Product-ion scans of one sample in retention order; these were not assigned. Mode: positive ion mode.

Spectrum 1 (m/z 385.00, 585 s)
- Dominant [>30%]: 385.000

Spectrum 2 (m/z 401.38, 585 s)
- Dominant [>30%]: 401.380
- Minor [<5%]: 383.330

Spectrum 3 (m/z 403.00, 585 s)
- Dominant [>30%]: 403.000
- Minor [<5%]: 385.000

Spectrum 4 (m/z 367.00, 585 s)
- Dominant [>30%]: 367.000

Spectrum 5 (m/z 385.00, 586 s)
- Dominant [>30%]: 385.000

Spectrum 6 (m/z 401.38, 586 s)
- Dominant [>30%]: 401.380
- Minor [<5%]: 383.330

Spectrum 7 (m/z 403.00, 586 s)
- Dominant [>30%]: 403.000
- Minor [<5%]: 385.000

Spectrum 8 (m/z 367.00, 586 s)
- Dominant [>30%]: 367.000

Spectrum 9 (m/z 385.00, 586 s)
- Dominant [>30%]: 385.000

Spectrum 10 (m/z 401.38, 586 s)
- Dominant [>30%]: 401.380
- Minor [<5%]: 177.190 383.330

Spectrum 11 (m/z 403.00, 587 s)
- Dominant [>30%]: 403.000
- Minor [<5%]: 385.000

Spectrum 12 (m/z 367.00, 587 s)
- Dominant [>30%]: 367.000

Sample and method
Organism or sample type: Mus musculus
Instrument: Thermo TSQ Quantiva
Genotype: liver-specific TCF7L2 DNA-binding domain deletion (Hep-TCF7L2 delta DBD)
Material: Liver
Treatment: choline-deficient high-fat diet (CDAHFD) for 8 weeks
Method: C4 analysis, targeted LC-MS
Title: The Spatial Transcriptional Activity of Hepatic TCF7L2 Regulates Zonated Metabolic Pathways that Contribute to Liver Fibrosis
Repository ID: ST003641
